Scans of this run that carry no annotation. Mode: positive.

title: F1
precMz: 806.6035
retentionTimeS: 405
mz: [184.0733, 786.6011]
rel_int: [69, 100]

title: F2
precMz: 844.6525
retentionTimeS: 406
mz: [184.0735, 786.6016]
rel_int: [13, 100]

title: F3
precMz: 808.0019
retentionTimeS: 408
mz: [184.0730, 185.0768, 625.5155, 749.5123, 786.5975, 787.6042, 788.6074]
rel_int: [48, 6, 13, 16, 77, 100, 49]

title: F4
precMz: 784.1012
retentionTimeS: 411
mz: [184.0732, 185.0760, 763.5964]
rel_int: [100, 8, 3]

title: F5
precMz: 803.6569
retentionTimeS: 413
mz: [184.0723, 185.0770, 413.2670, 720.5883, 743.5745, 744.5903, 745.5934, 796.5814, 803.6584]
rel_int: [23, 2, 5, 1, 3, 4, 43, 2, 100]

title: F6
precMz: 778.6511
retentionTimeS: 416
mz: [184.0729, 637.5555, 720.5909]
rel_int: [17, 14, 100]

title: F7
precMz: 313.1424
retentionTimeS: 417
mz: [91.0556, 149.0239, 205.0849, 239.0692, 254.1156]
rel_int: [94, 100, 35, 4, 8]

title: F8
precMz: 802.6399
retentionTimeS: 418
mz: [184.0727, 185.0760, 219.1744, 361.2777, 744.5903, 769.5913, 770.6027, 775.6097, 792.5896, 802.6282]
rel_int: [14, 3, 2, 1, 10, 1, 1, 2, 1, 100]

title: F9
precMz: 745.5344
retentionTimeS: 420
mz: [184.0733, 185.0772, 603.5368, 604.5396]
rel_int: [42, 5, 7, 100]

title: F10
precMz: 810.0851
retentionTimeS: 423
mz: [184.0715, 626.5303, 651.5329, 750.5205, 776.5167, 784.5862, 785.5704, 785.6015, 785.6293]
rel_int: [100, 4, 4, 4, 4, 27, 10, 5, 3]

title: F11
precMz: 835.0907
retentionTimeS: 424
mz: [146.9816, 184.0732, 550.3328, 629.5778, 651.5360, 652.5363, 652.5515, 775.5255, 776.5152, 776.5446]
rel_int: [12, 62, 9, 9, 80, 19, 7, 100, 13, 23]

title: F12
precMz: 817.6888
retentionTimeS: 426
mz: [184.0733, 465.3438, 758.5181, 759.5509, 759.6400, 761.5891, 799.6788]
rel_int: [81, 6, 25, 4, 100, 17, 5]

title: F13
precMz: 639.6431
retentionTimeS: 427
mz: [88.1137, 264.2686, 312.2984, 534.5261, 552.5329, 552.5502, 566.3590, 622.3108, 622.4160, 639.6384]
rel_int: [33, 5, 2, 14, 3, 2, 1, 3, 2, 100]

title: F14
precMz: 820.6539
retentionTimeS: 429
mz: [184.0736, 761.5336, 762.6027]
rel_int: [28, 8, 100]

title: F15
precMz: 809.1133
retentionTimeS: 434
mz: [184.0734, 580.5433, 624.5632, 625.5770, 721.5495, 748.5704, 749.5687, 750.5701, 788.6168, 809.1127]
rel_int: [42, 30, 35, 78, 17, 33, 100, 47, 31, 35]

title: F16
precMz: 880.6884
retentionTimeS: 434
mz: [184.0739, 793.6100, 795.6436, 811.6798, 822.6378, 880.6977]
rel_int: [15, 3, 5, 4, 100, 11]

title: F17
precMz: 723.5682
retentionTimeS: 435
mz: [580.5378, 581.5410, 582.5439, 723.5610]
rel_int: [25, 19, 100, 82]

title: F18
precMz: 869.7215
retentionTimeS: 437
mz: [184.0732, 782.5710, 784.5756, 811.6689, 813.6192]
rel_int: [19, 3, 3, 100, 11]

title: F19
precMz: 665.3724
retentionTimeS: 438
mz: [159.0807, 215.1425, 297.1255, 361.0988, 511.2026, 511.2232, 567.2632, 605.3182, 623.3256, 665.3771]
rel_int: [7, 11, 9, 10, 12, 6, 70, 29, 100, 42]

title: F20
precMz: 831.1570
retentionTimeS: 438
mz: [184.0741, 610.5900, 772.4998, 772.6329, 773.6476, 773.6649, 773.6840, 801.6074, 813.6608, 814.6517]
rel_int: [100, 24, 18, 34, 21, 14, 14, 37, 64, 26]

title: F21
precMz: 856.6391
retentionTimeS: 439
mz: [184.0733, 796.6337, 798.6380, 856.6448]
rel_int: [13, 3, 37, 100]

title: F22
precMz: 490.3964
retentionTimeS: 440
mz: [83.0863, 100.1122, 490.3896]
rel_int: [4, 58, 100]

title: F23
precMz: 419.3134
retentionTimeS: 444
mz: [71.0879, 127.1471, 149.0229, 162.9456, 222.0196, 250.2530, 275.1648, 293.1737, 410.3054, 419.3107]
rel_int: [2, 2, 14, 9, 5, 7, 3, 3, 11, 100]

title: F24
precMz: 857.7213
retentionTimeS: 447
mz: [184.0732, 799.6674, 857.7119]
rel_int: [16, 100, 29]

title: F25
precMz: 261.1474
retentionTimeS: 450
mz: [98.9754, 99.9765, 140.0040, 141.0014, 159.0352, 160.0362, 177.0693, 201.0087, 201.0618, 201.0888]
rel_int: [100, 49, 25, 25, 18, 53, 23, 15, 10, 5]

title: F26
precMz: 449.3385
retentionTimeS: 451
mz: [59.0635, 162.9451, 222.0195, 262.2548, 410.3042, 419.3122, 419.8230, 449.3374]
rel_int: [65, 5, 2, 3, 10, 39, 3, 100]

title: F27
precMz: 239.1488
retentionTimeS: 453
mz: [105.0349, 110.0247, 127.0498, 154.0895, 155.0466, 155.0900, 163.0767, 170.0831, 197.0923, 197.1324]
rel_int: [23, 28, 31, 25, 33, 25, 56, 81, 100, 25]

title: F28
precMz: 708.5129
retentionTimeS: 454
mz: [439.2014, 495.2650, 551.3281, 607.3919, 663.4541, 708.5117]
rel_int: [4, 20, 26, 42, 83, 100]

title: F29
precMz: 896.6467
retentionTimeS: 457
mz: [184.0732, 653.5917, 713.5877, 813.6828, 836.6636, 837.5745, 838.6196, 838.6435, 844.6564, 896.6576]
rel_int: [1, 1, 6, 10, 8, 17, 1, 2, 2, 100]

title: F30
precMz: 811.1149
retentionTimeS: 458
mz: [184.0732, 626.5872, 627.5853, 628.5930, 750.5615, 750.5829, 751.5791, 752.5793, 786.6006, 787.6562]
rel_int: [25, 18, 53, 12, 14, 8, 100, 20, 7, 12]

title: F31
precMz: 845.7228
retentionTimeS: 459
mz: [184.0733, 787.6702, 845.7182]
rel_int: [18, 100, 26]

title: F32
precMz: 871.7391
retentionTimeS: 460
mz: [184.0731, 813.6846, 871.7371]
rel_int: [17, 100, 15]

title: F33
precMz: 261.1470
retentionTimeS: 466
mz: [98.9754, 140.0066, 141.0054, 158.9934, 159.0299, 160.0302, 201.0240, 201.0630, 201.1145, 202.0720]
rel_int: [100, 28, 36, 13, 29, 20, 18, 37, 11, 15]

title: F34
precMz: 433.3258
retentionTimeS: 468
mz: [162.9473, 184.0721, 222.0152, 278.2804, 350.2185, 403.7953, 416.2053, 433.3268]
rel_int: [15, 3, 11, 14, 7, 4, 3, 100]

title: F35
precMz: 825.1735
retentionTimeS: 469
mz: [184.0733, 641.5993, 642.6067, 652.6083, 765.5876, 776.5970, 777.5892, 813.6832, 814.6835, 825.1671]
rel_int: [56, 16, 10, 10, 20, 13, 21, 100, 80, 70]

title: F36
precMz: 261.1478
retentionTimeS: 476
mz: [98.9764, 99.9784, 140.0005, 141.0024, 141.0391, 158.9961, 159.0326, 160.0345, 201.0594, 261.1509]
rel_int: [100, 31, 17, 31, 20, 23, 45, 17, 31, 57]

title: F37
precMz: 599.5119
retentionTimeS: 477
mz: [59.0629, 59.0747, 88.1134, 413.2480, 564.5129, 599.5157]
rel_int: [22, 3, 3, 7, 3, 100]

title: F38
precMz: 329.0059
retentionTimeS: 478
mz: [80.9748, 88.1159, 98.9848, 174.9915, 176.9883, 251.0038, 253.0006, 329.0053]
rel_int: [4, 3, 100, 35, 27, 26, 27, 68]

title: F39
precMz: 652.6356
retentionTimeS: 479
mz: [59.0643, 88.1135, 355.3177, 575.5023, 576.5626, 616.6021, 617.5486, 634.6180, 643.5306, 652.6299]
rel_int: [10, 5, 6, 5, 7, 6, 3, 10, 10, 100]

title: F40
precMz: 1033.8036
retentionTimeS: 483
mz: [413.2658, 642.5771, 643.5270, 1033.8113]
rel_int: [30, 9, 100, 42]

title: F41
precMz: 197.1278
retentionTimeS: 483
mz: [58.0718, 72.0493, 113.0363, 113.0487, 114.9521, 152.9262, 154.9748, 155.0888, 155.1162, 197.1314]
rel_int: [7, 5, 63, 10, 13, 23, 8, 45, 12, 100]

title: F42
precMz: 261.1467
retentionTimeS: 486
mz: [88.1125, 98.9767, 99.9780, 140.0045, 141.0383, 159.0031, 159.0333, 160.0391, 200.0596, 201.0707]
rel_int: [15, 100, 55, 43, 43, 23, 42, 25, 17, 26]

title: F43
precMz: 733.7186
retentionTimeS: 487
mz: [88.1131, 184.0746, 185.0744, 313.2796, 616.1695, 628.5972, 646.6238, 668.4271, 716.6855, 733.7194]
rel_int: [23, 16, 3, 3, 6, 15, 9, 3, 6, 100]

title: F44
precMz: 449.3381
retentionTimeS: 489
mz: [59.0625, 419.3389, 449.3393]
rel_int: [83, 12, 100]

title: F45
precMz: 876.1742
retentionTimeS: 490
mz: [184.0733, 778.6006, 779.6077, 816.6242, 817.7009, 837.6827, 838.6818, 845.6596, 846.1662, 876.1758]
rel_int: [52, 8, 10, 15, 43, 33, 24, 11, 35, 100]

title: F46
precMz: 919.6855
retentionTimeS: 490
mz: [654.6211, 778.6061, 837.6805, 919.6785]
rel_int: [4, 17, 87, 100]

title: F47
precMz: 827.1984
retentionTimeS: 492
mz: [184.0729, 654.6132, 655.6166, 778.6072, 779.6144, 815.7009, 816.7032, 817.6975, 827.1873]
rel_int: [37, 11, 8, 22, 20, 100, 89, 3, 39]

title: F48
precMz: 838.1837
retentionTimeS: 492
mz: [654.6159, 655.6225, 778.6064, 779.6100, 838.1833]
rel_int: [65, 24, 100, 62, 23]

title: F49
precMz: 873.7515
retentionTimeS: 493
mz: [184.0724, 786.6011, 814.5830, 815.6984, 873.7475]
rel_int: [16, 8, 3, 100, 23]

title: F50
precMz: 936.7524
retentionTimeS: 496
mz: [184.0738, 792.6196, 851.6967, 878.6985]
rel_int: [6, 4, 24, 100]

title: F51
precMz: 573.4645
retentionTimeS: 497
mz: [59.0625, 88.1134, 89.1145, 182.1639, 253.9804, 414.2601, 415.2770, 515.2686, 556.4225, 573.4663]
rel_int: [24, 1, 1, 1, 2, 2, 1, 1, 2, 100]

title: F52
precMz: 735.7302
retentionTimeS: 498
mz: [88.1134, 101.1087, 102.1284, 184.0724, 616.6058, 617.6109, 618.6096, 636.6219, 648.6324, 735.7312]
rel_int: [8, 5, 19, 3, 4, 3, 6, 3, 2, 100]

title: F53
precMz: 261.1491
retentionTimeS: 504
mz: [85.1065, 98.9758, 99.9780, 140.0009, 141.0029, 141.0401, 158.9997, 159.0299, 160.0013, 160.0347]
rel_int: [9, 100, 49, 47, 19, 71, 28, 12, 36, 30]

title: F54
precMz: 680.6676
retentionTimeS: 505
mz: [59.0632, 264.2704, 495.2677, 551.3275, 604.6033, 607.3871, 662.6542, 663.4544, 670.6102, 680.6669]
rel_int: [12, 1, 3, 2, 3, 3, 2, 15, 2, 100]

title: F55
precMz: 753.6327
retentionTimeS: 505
mz: [132.1380, 666.6547, 670.6116, 671.6133, 753.6245]
rel_int: [6, 4, 5, 100, 38]

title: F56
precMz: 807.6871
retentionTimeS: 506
mz: [184.0721, 430.3373, 431.3358, 534.4241, 746.5986, 747.4977, 747.5984, 748.5516, 790.6644, 807.6817]
rel_int: [17, 9, 5, 5, 5, 5, 53, 6, 9, 100]

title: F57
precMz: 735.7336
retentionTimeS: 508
mz: [88.1130, 184.0776, 264.2681, 630.6137, 636.6372, 648.6298, 735.7297]
rel_int: [20, 1, 2, 11, 1, 6, 100]

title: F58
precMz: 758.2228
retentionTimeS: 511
mz: [147.0645, 184.0733, 221.0841, 281.0504, 341.0179, 355.0676, 415.0376, 429.0883, 503.1046, 758.2222]
rel_int: [1, 2, 3, 16, 7, 5, 5, 8, 14, 100]

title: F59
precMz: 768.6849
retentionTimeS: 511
mz: [88.1128, 184.0719, 282.2791, 308.2952, 389.3062, 523.4197, 579.5291, 579.5500, 627.5355, 768.6809]
rel_int: [14, 10, 16, 3, 12, 2, 6, 5, 17, 100]

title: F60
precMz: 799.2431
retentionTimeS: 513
mz: [59.0626, 149.0220, 184.0730, 391.2804, 392.2906, 670.6130, 687.5047, 769.1462, 781.5712, 799.2470]
rel_int: [9, 8, 15, 26, 25, 7, 6, 3, 3, 100]

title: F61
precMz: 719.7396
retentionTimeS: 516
mz: [88.1132, 184.0721, 185.0742, 282.2760, 589.4528, 618.6202, 632.6380, 659.6219, 702.5916, 719.7401]
rel_int: [26, 5, 4, 6, 4, 25, 9, 12, 9, 100]

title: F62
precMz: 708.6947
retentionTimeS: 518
mz: [59.0630, 88.1129, 495.2719, 551.3265, 593.5215, 607.3933, 645.6401, 663.4547, 663.6526, 708.6985]
rel_int: [9, 9, 5, 7, 6, 6, 23, 17, 8, 100]

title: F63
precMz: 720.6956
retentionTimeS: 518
mz: [59.0624, 88.1139, 369.3524, 579.5353, 601.6130, 605.5436, 619.6257, 644.6320, 703.5678, 720.6992]
rel_int: [6, 1, 4, 17, 3, 3, 10, 2, 1, 100]

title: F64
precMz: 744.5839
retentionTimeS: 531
mz: [184.0727, 197.0811, 369.3452, 603.5289, 656.6476, 684.5250, 691.5060, 709.5104, 727.5596, 744.5833]
rel_int: [10, 5, 3, 8, 3, 4, 3, 3, 5, 100]

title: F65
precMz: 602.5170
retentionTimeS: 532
mz: [88.1125, 212.1179, 212.1364, 252.2680, 280.3088, 567.4376, 602.5219]
rel_int: [46, 2, 1, 10, 6, 7, 100]

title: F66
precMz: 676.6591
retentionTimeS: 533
mz: [264.2689, 292.2998, 628.6408, 640.6393, 658.6498, 676.6498]
rel_int: [21, 8, 3, 11, 100, 79]

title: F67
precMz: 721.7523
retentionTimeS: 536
mz: [88.1133, 369.3492, 370.3556, 451.2210, 580.5382, 634.6524, 658.6551, 676.6563, 686.6023, 721.7526]
rel_int: [28, 5, 4, 7, 13, 12, 5, 4, 3, 100]

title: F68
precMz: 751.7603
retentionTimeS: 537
mz: [88.1136, 102.1291, 278.2798, 634.6534, 646.6490, 664.6581, 709.3865, 710.3831, 711.3813, 751.7664]
rel_int: [30, 3, 3, 2, 15, 3, 4, 55, 5, 100]

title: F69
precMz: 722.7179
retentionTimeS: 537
mz: [59.0631, 88.1133, 369.3540, 579.5287, 607.5626, 635.6531, 659.6453, 664.6723, 704.6985, 722.7178]
rel_int: [6, 8, 4, 2, 7, 2, 1, 1, 3, 100]

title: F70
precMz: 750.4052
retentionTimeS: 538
mz: [709.3804, 750.4088]
rel_int: [100, 15]

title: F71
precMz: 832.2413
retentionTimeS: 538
mz: [184.0719, 221.0832, 281.0515, 341.0178, 355.0697, 415.0358, 429.0875, 503.1084, 577.1230, 832.2412]
rel_int: [2, 4, 7, 2, 21, 2, 4, 4, 2, 100]

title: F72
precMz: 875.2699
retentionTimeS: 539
mz: [59.0620, 184.0737, 575.4983, 787.5840, 788.5996, 788.6286, 788.6615, 815.3954, 817.6781, 875.2625]
rel_int: [7, 4, 3, 3, 5, 3, 2, 2, 2, 100]

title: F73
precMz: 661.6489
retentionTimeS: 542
mz: [346.3376, 360.3532, 626.6141, 661.6513]
rel_int: [6, 7, 100, 16]

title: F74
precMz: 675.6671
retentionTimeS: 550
mz: [360.3517, 640.6276, 642.2834, 642.6663, 658.6398, 675.6651]
rel_int: [36, 100, 4, 15, 7, 9]

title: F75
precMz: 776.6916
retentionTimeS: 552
mz: [88.1126, 360.3524, 640.6293, 675.6674, 716.4726, 716.5607, 741.7400, 758.5574, 759.7283, 776.6970]
rel_int: [10, 9, 100, 9, 5, 7, 5, 5, 9, 64]

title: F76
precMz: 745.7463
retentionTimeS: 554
mz: [88.1126, 687.5666, 745.7424]
rel_int: [55, 2, 100]

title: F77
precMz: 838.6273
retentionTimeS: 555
mz: [419.2430, 543.4356, 680.6164, 761.5064, 773.5410, 773.5652, 778.5870, 791.5535, 838.6276]
rel_int: [5, 3, 3, 13, 7, 2, 67, 8, 100]

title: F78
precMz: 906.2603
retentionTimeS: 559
mz: [207.0301, 221.0844, 281.0513, 295.1025, 341.0173, 355.0706, 415.0377, 429.0883, 503.1082, 906.2578]
rel_int: [1, 3, 4, 1, 5, 12, 1, 17, 1, 100]

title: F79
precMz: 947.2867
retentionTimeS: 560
mz: [59.0627, 635.4894, 804.5439, 947.2861]
rel_int: [4, 1, 1, 100]

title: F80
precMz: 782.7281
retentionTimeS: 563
mz: [88.1130, 184.0732, 236.2372, 264.2684, 502.4984, 599.4986, 723.4933, 747.6293, 782.7312]
rel_int: [6, 25, 1, 12, 11, 4, 5, 4, 100]

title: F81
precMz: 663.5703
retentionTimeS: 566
mz: [243.2106, 277.2167, 295.2273, 369.3537, 495.2651, 551.3392, 562.4062, 576.4174, 607.3868, 663.5616]
rel_int: [4, 16, 30, 94, 15, 8, 9, 10, 16, 100]

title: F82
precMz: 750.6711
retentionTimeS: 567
mz: [88.1131, 479.4115, 549.4871, 563.5167, 709.3787, 715.5825, 715.6530, 715.7195, 733.6007, 750.6639]
rel_int: [32, 2, 9, 2, 3, 3, 6, 2, 4, 100]

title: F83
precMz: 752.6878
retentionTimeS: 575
mz: [88.1133, 361.2760, 479.4015, 481.4237, 493.4247, 507.4319, 521.4639, 535.4711, 563.4969, 752.6860]
rel_int: [13, 4, 4, 3, 5, 5, 4, 5, 5, 100]

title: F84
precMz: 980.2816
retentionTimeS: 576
mz: [221.0827, 281.0509, 291.2291, 341.0171, 355.0675, 429.0887, 503.1061, 655.4889, 963.7265, 980.2778]
rel_int: [3, 6, 3, 4, 6, 11, 9, 4, 33, 100]

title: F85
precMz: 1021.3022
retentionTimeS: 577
mz: [59.0616, 601.5124, 1002.8763, 1018.0565, 1021.3067]
rel_int: [5, 1, 1, 1, 100]

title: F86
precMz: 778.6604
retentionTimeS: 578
mz: [221.0476, 461.2926, 473.3306, 479.4073, 481.4248, 561.4872, 725.6137, 743.6193, 761.6337, 778.6655]
rel_int: [14, 5, 24, 4, 5, 4, 8, 82, 10, 100]

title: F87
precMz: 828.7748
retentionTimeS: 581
mz: [264.2695, 530.5309, 531.4435, 548.5537, 561.4904, 573.4863, 599.5024, 810.7735, 811.6870, 828.7799]
rel_int: [14, 15, 6, 5, 9, 7, 4, 100, 4, 54]

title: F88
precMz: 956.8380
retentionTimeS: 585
mz: [88.1134, 635.5006, 871.6619, 873.6976, 874.6981, 898.6907, 939.7357]
rel_int: [9, 4, 4, 4, 100, 10, 4]

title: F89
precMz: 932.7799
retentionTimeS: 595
mz: [587.5047, 599.5032, 635.5062, 637.5183, 647.5035, 849.6995, 850.6970, 914.8337, 915.7443, 932.7706]
rel_int: [20, 3, 4, 2, 5, 2, 34, 3, 5, 100]

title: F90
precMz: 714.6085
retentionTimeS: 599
mz: [135.1156, 161.1308, 243.2056, 367.3354, 369.3518, 385.3481, 714.6035]
rel_int: [4, 4, 5, 27, 100, 16, 69]

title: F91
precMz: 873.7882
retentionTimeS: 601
mz: [574.4907, 575.4988, 576.5051, 577.5106, 578.5142, 598.4925, 599.4966, 600.5010, 601.5094, 856.7405]
rel_int: [35, 62, 100, 80, 67, 27, 59, 61, 16, 98]

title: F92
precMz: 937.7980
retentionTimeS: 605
mz: [59.0629, 575.4994, 603.5233, 852.7103, 920.7586, 937.7946]
rel_int: [5, 1, 1, 20, 1, 100]

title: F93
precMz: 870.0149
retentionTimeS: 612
mz: [107.0877, 184.0727, 265.2782, 575.4959, 596.5340, 598.5765, 782.5486, 782.5825, 851.8334, 852.7770]
rel_int: [11, 19, 48, 100, 26, 26, 63, 93, 42, 21]

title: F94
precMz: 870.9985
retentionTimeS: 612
mz: [233.1895, 549.4918, 571.4733, 573.4870, 575.5053, 577.5168, 597.4901, 599.5034, 603.5323, 853.7287]
rel_int: [13, 24, 26, 100, 79, 16, 61, 51, 25, 67]

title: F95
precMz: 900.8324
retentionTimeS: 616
mz: [577.5115, 599.5004, 600.5070, 601.5119, 602.5226, 603.5275, 604.5380, 605.5413, 627.5264, 883.7667]
rel_int: [23, 30, 70, 94, 60, 82, 52, 59, 31, 100]

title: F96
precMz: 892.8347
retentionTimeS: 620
mz: [88.1126, 323.0964, 551.5139, 552.5164, 576.5040, 577.5269, 827.6639, 857.7076, 857.7574, 892.8256]
rel_int: [11, 4, 3, 5, 3, 4, 8, 12, 3, 100]

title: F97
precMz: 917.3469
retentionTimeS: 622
mz: [611.8810, 612.8856, 613.8925, 614.8975, 917.3461]
rel_int: [18, 100, 74, 12, 90]

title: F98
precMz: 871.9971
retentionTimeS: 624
mz: [572.5785, 572.5979, 574.4944, 574.5876, 575.5101, 576.5081, 601.5278, 853.7586, 854.7363, 854.7700]
rel_int: [62, 62, 100, 58, 89, 93, 54, 81, 49, 54]

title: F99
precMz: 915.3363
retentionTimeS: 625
mz: [609.8678, 610.8753, 611.8812, 612.8889, 613.8926, 614.8970, 915.3362]
rel_int: [5, 43, 45, 29, 11, 2, 100]

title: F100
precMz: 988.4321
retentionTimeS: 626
mz: [88.1131, 89.1165, 905.7427, 905.7676, 906.7601, 985.2947, 988.4333]
rel_int: [13, 1, 1, 1, 13, 1, 100]

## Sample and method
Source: Homo sapiens
Clinical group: scleroderma with PAH
Treatment: rest
Method: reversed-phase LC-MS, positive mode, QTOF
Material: plasma
Data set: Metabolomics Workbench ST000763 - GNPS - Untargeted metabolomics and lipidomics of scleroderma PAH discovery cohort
